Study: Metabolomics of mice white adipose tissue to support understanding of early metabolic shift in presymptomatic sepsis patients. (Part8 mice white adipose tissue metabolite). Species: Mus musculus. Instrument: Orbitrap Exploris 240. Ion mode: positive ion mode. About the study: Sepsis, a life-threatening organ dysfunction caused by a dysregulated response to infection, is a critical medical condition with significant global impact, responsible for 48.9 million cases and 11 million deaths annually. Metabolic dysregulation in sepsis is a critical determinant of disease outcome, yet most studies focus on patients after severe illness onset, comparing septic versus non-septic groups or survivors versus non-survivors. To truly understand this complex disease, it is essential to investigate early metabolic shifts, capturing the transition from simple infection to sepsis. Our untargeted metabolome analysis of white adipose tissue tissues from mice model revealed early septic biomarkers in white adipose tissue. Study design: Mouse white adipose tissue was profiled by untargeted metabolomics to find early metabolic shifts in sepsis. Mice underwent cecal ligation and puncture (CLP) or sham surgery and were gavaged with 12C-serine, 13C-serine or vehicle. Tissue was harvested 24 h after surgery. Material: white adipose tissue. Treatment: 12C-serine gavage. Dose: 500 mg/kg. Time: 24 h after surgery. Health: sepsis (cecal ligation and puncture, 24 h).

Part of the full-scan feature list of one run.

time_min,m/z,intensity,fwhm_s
7.29,142.123,2.6e5,3
7.30,123.117,6.4e5,4
7.30,171.102,5.4e5,3
7.32,771.498,4.8e5,5
7.32,753.278,3.6e5,4
7.33,195.099,6.2e5,3
7.33,83.086,5.8e5,5
7.33,154.123,3.6e5,4
7.33,137.096,2.6e5,5
7.34,173.117,4.0e5,8
7.35,213.149,3.2e5,27
7.35,84.960,2.1e5,161
7.37,228.150,2.2e5,3
7.38,186.149,5.7e5,5
7.39,341.244,4.5e5,3
7.39,133.086,3.0e5,3
7.39,147.117,2.8e5,3
7.41,334.178,5.9e5,3
7.41,165.127,5.4e5,3
7.41,147.080,5.0e5,3
7.41,113.096,4.5e5,3
7.41,85.065,4.3e5,4
7.41,165.091,3.8e5,6
7.43,243.207,6.0e5,3
7.43,187.133,3.1e5,3
7.43,136.022,1.8e5,3
7.44,796.488,2.8e5,5
7.45,277.128,3.5e5,3
7.45,219.138,3.3e5,3
7.45,229.143,1.7e5,5
7.47,219.047,5.7e5,3
7.47,331.209,2.7e5,3
7.47,792.923,2.1e5,5
7.48,155.143,4.6e5,3
7.49,255.157,6.0e5,3
7.49,163.112,3.8e5,5
7.49,770.637,3.2e5,3
7.49,125.096,1.6e5,5
7.51,642.698,6.1e5,3
7.51,642.531,5.3e5,3
7.51,167.107,4.7e5,17
7.51,237.148,1.6e5,14
7.51,193.123,1.5e5,7
7.52,153.091,1.6e5,8
7.53,178.099,4.1e5,3
7.54,293.196,4.9e5,5
7.54,215.128,2.1e5,4
7.54,226.141,1.5e5,17
7.55,88.022,4.3e5,5
7.55,100.076,2.0e5,23
7.55,223.169,1.6e5,11
7.56,230.175,3.5e5,3
7.56,249.112,3.3e5,4
7.56,211.133,2.3e5,55
7.57,141.000,4.2e5,3
7.57,209.117,2.3e5,3
7.58,109.065,6.3e5,3
7.58,83.086,5.0e5,4
7.58,640.390,4.3e5,3
7.58,315.134,4.0e5,3
7.58,205.122,1.7e5,3
7.59,179.143,3.2e5,9
7.59,215.164,2.5e5,10
7.59,259.201,2.4e5,3
7.59,308.900,1.7e5,9
7.61,161.132,2.1e5,8
7.62,247.130,4.7e5,3
7.62,395.252,3.2e5,3
7.62,450.825,1.5e5,13
7.63,99.044,6.2e5,3
7.63,238.179,3.8e5,6
7.63,225.110,3.1e5,5
7.63,217.143,3.0e5,6
7.63,123.080,2.4e5,41
7.63,269.174,1.8e5,5
7.63,157.122,1.7e5,3
7.64,88.022,2.4e5,3
7.64,253.142,1.7e5,13
7.65,549.845,3.8e5,3
7.65,193.120,2.5e5,3
7.65,217.106,1.4e5,6
7.66,571.356,5.4e5,3
7.66,194.116,1.8e5,22
7.66,238.099,1.5e5,15
7.67,245.115,5.5e5,3
7.67,187.133,4.8e5,3
7.67,201.149,4.2e5,7
7.67,209.115,3.7e5,5
7.67,137.096,3.6e5,4
7.67,314.850,3.5e5,108
7.67,271.190,2.7e5,7
7.67,240.196,2.6e5,5
7.67,173.117,2.5e5,7
7.67,311.183,2.2e5,7
7.67,229.143,2.1e5,5
7.67,251.200,2.0e5,6
7.67,372.244,1.6e5,6
7.68,337.116,5.7e5,3
7.68,231.159,2.1e5,3
7.68,226.951,1.6e5,7
7.69,261.110,4.5e5,3
7.69,239.128,3.8e5,3
7.69,536.406,2.6e5,3
7.69,153.127,2.4e5,4
7.69,389.251,1.7e5,3
7.69,325.143,1.3e5,6
7.71,436.254,2.3e5,3
7.71,117.091,2.1e5,5
7.71,353.266,1.7e5,7
7.71,185.154,1.6e5,5
7.71,308.936,1.3e5,7
7.72,381.298,1.9e5,9
7.72,281.173,1.8e5,4
7.72,245.100,1.6e5,14
7.72,365.303,1.5e5,5
7.72,221.154,1.3e5,6
7.73,200.164,5.2e5,3
7.73,267.195,4.9e5,4
7.73,273.110,4.5e5,4
7.73,198.185,4.3e5,3
7.73,175.112,3.9e5,9
7.73,283.263,2.0e5,12
7.73,74.060,1.9e5,21
7.73,200.201,1.4e5,7
7.74,192.138,5.2e5,3
7.75,199.180,4.9e5,3
7.75,121.101,2.8e5,7
7.76,246.222,4.7e5,4
7.76,97.101,3.7e5,3
7.76,133.101,3.6e5,4
7.76,210.185,3.2e5,3
7.76,129.091,3.1e5,3
7.76,149.060,2.5e5,5
7.76,97.065,2.0e5,32
7.77,236.136,4.7e5,8
7.77,203.086,3.9e5,6
7.77,760.585,3.3e5,6
7.77,115.075,3.2e5,5
7.77,139.112,2.5e5,23
7.77,119.085,2.2e5,13
7.77,85.065,2.0e5,16
7.78,127.112,4.6e5,2
7.78,151.148,3.6e5,5
7.78,658.287,3.0e5,3
7.78,141.091,2.5e5,17
7.78,177.091,2.0e5,6
7.79,241.178,5.6e5,3
7.79,255.159,5.3e5,5
7.79,255.195,3.2e5,3
7.80,195.138,4.3e5,8
7.80,617.357,3.6e5,4
7.80,217.143,3.3e5,4
7.80,221.154,2.1e5,14
7.80,283.175,1.3e5,4
7.81,226.951,1.5e5,59
7.81,251.163,1.4e5,28
7.83,191.164,5.4e5,3
7.83,259.130,4.6e5,3
7.83,115.112,2.5e5,3
7.83,271.190,1.6e5,3
7.84,240.196,5.5e5,3
7.84,212.165,1.8e5,10
7.84,229.143,1.7e5,9
7.84,191.143,1.4e5,11
7.84,125.096,1.3e5,57
7.85,241.141,6.1e5,3
7.85,215.164,4.4e5,5
7.85,201.148,3.8e5,4
7.85,200.165,1.4e5,8
7.85,238.099,1.2e5,31
7.86,308.170,5.9e5,3
7.86,237.147,4.0e5,7
7.86,137.132,3.3e5,3
7.86,100.076,2.7e5,8
7.86,99.044,2.2e5,7
7.86,269.175,2.1e5,18
7.86,365.303,1.4e5,15
7.86,177.993,1.2e5,56
7.87,81.070,5.2e5,4
7.87,442.337,3.8e5,5
7.87,102.091,3.2e5,5
7.87,247.132,2.8e5,6
7.87,281.174,2.6e5,4
7.87,211.144,2.3e5,4
7.87,193.122,1.4e5,5
7.87,167.143,1.1e5,24
7.88,236.907,2.9e5,90
7.88,264.873,2.6e5,86
7.88,268.238,1.9e5,4
7.88,183.078,1.4e5,59
7.88,84.081,1.1e5,26
7.89,348.990,6.3e5,3
7.89,176.989,6.0e5,3
7.89,254.994,6.0e5,3
7.89,350.987,5.2e5,3
7.89,98.984,4.9e5,3
7.89,358.050,2.4e5,3
7.89,83.060,1.6e5,55
7.89,301.141,1.2e5,14
7.89,100.112,1.2e5,9
7.89,332.860,1.1e5,3
7.90,392.228,5.3e5,3
7.90,244.206,3.5e5,3
7.90,226.123,3.0e5,3
7.90,228.232,1.1e5,5
7.90,325.199,1.1e5,10
7.90,189.978,9.5e4,9
7.91,415.211,3.0e5,3
7.91,253.143,2.1e5,4
7.91,207.174,1.9e5,12
7.91,223.117,1.8e5,18
7.91,173.078,1.5e5,57
7.91,99.080,1.2e5,29
7.91,215.093,1.2e5,57
7.92,308.185,3.7e5,3
7.92,158.097,9.4e4,5
7.93,266.139,4.9e5,4
7.93,210.185,2.4e5,3
7.93,179.143,1.6e5,18
7.95,242.211,5.1e5,4
7.95,264.193,2.4e5,3
7.95,231.138,1.3e5,3
7.95,163.148,1.1e5,9
7.96,181.159,1.8e5,9
7.96,283.190,1.6e5,4
7.96,286.201,1.5e5,5
7.96,255.195,1.2e5,11
7.97,396.274,3.4e5,3
7.97,369.384,3.0e5,17
7.97,263.164,2.7e5,7
7.97,163.075,2.2e5,4
7.97,300.202,1.2e5,22
7.97,678.338,9.4e4,8
7.98,97.101,5.5e5,3
7.98,277.179,3.7e5,5
7.98,179.107,3.6e5,3
7.98,311.185,2.5e5,3
7.98,317.172,1.9e5,3
7.98,203.107,1.3e5,7
7.98,521.328,9.7e4,6
7.99,309.204,4.8e5,4
7.99,135.080,4.0e5,3
7.99,427.317,3.9e5,3
7.99,187.148,3.0e5,4
7.99,205.159,2.5e5,5
7.99,382.837,2.4e5,82
7.99,382.296,2.1e5,3
7.99,245.151,1.5e5,3
7.99,129.053,8.8e4,5
8.00,304.894,3.9e5,87
8.00,213.185,2.1e5,19
8.00,240.196,2.0e5,4
8.00,321.315,9.1e4,10
8.01,213.149,3.5e5,11
8.01,307.188,2.7e5,4
8.01,277.201,2.3e5,3
8.01,153.127,1.7e5,14
8.01,139.112,1.4e5,29
8.01,115.039,1.3e5,12
8.01,214.180,9.2e4,5
8.01,193.143,7.7e4,7
8.02,376.298,6.5e5,17
8.02,490.265,3.5e5,3
8.02,285.206,3.0e5,5
8.02,339.214,2.8e5,4
8.02,534.291,2.5e5,3
8.02,241.143,2.4e5,5
8.02,500.379,1.5e5,4
8.02,281.211,1.2e5,5
8.02,521.657,1.2e5,11
8.02,387.215,1.1e5,5
8.02,761.588,9.9e4,6
8.02,239.201,9.4e4,3
8.03,295.190,6.0e5,3
8.03,318.281,4.6e5,3
8.03,446.239,3.5e5,3
8.03,355.246,3.0e5,3
8.03,333.264,2.4e5,3
8.03,297.242,2.4e5,4
8.03,279.232,1.9e5,7
8.03,217.068,1.1e5,45
8.04,198.185,5.7e5,3
8.04,340.348,3.2e5,17
8.04,238.141,2.2e5,3
8.04,287.233,1.9e5,4
8.04,539.229,1.8e5,3
8.04,146.081,1.1e5,21
8.04,116.071,1.1e5,12
8.05,248.900,1.0e5,46
8.07,384.274,3.5e5,6
8.07,210.185,2.9e5,3
8.07,217.107,2.3e5,7
8.07,331.284,1.6e5,59
8.07,225.132,1.2e5,5
8.08,460.270,5.8e5,3
8.08,281.138,5.7e5,3
8.08,381.298,5.5e5,23
8.08,319.175,3.7e5,3
8.08,184.170,3.6e5,4
8.08,453.168,3.4e5,3
8.08,397.201,3.1e5,3
8.08,223.169,3.1e5,14
8.08,359.316,3.1e5,20
8.08,251.173,2.4e5,3
8.08,562.338,2.0e5,3
8.08,183.174,1.5e5,22
8.08,233.175,1.5e5,3
8.08,333.300,1.5e5,57
8.08,388.254,1.4e5,55
8.08,187.133,1.1e5,8
8.08,548.504,1.0e5,17
8.09,171.138,5.9e5,31
8.09,173.154,3.5e5,4
8.09,271.188,2.9e5,5
8.09,236.165,2.9e5,5
8.09,115.112,1.9e5,5
8.09,341.305,1.7e5,14
8.09,265.180,1.3e5,7
8.09,134.959,9.8e4,12
8.09,332.860,9.7e4,14
8.09,241.180,9.7e4,6
8.09,296.899,9.0e4,7
8.09,72.044,8.7e4,8
8.10,254.212,3.9e5,7
8.10,620.364,3.7e5,3
8.10,272.222,3.5e5,3
8.10,137.096,9.8e4,21
8.11,225.185,1.4e5,53
8.11,282.279,7.6e4,9
8.12,217.122,5.9e5,3
8.12,214.253,5.8e5,4
8.12,353.266,3.2e5,59
8.12,283.188,2.7e5,4
8.12,313.957,1.5e5,51
8.12,251.186,1.4e5,54
8.12,368.425,1.1e5,10
8.12,565.567,9.4e4,5
8.13,331.217,3.0e5,4
8.13,226.217,2.4e5,3
8.13,85.065,1.8e5,30
8.14,253.180,4.9e5,5
8.14,177.127,4.3e5,4
8.14,143.070,4.0e5,4
8.14,706.328,3.7e5,3
8.14,200.237,3.1e5,3
8.14,377.300,2.8e5,5
8.14,111.044,2.7e5,3
8.14,149.132,2.5e5,4
8.14,216.196,1.7e5,3
8.14,193.122,1.0e5,9
8.14,332.252,9.4e4,14
8.14,499.314,7.9e4,7
8.15,135.117,3.7e5,4
8.15,153.127,3.6e5,4
8.15,253.141,2.7e5,4
8.15,153.091,1.5e5,26
8.15,315.123,1.5e5,3
8.15,116.071,1.3e5,42
8.15,139.075,1.3e5,8
8.15,131.070,7.9e4,5
8.15,181.159,6.9e4,3
8.16,294.206,4.1e5,3
8.16,219.174,3.7e5,5
8.16,149.096,3.7e5,3
8.16,149.060,3.0e5,3
8.16,239.200,2.1e5,7
8.16,243.243,2.1e5,3
8.16,294.183,1.9e5,3
8.16,201.128,1.5e5,4
8.16,130.963,1.5e5,58
8.16,529.326,1.4e5,3
8.16,272.258,1.3e5,3
8.16,195.101,1.2e5,6
8.16,295.226,1.1e5,16
8.16,175.090,8.9e4,14
8.16,137.132,7.9e4,6
8.17,387.193,4.4e5,3
8.17,182.009,2.4e5,3
8.17,113.096,1.2e5,12
8.17,177.164,1.1e5,10
8.17,195.174,1.1e5,7
8.20,87.084,2.4e5,20
8.20,247.227,1.4e5,48
8.20,233.190,1.1e5,9
8.20,211.206,9.8e4,5
8.20,215.126,6.7e4,5
8.21,252.172,2.8e5,3
8.21,200.128,8.2e4,5
8.21,291.195,7.5e4,9
8.22,135.080,6.3e5,3
8.22,311.128,5.6e5,3
8.22,223.075,3.4e5,3
8.22,451.353,2.6e5,3
8.22,363.100,1.7e5,4
8.23,344.243,2.6e5,3
8.23,327.216,2.2e5,3
8.23,356.186,2.0e5,6
8.23,358.222,1.9e5,3
8.23,197.190,1.2e5,8
8.23,291.253,1.1e5,49
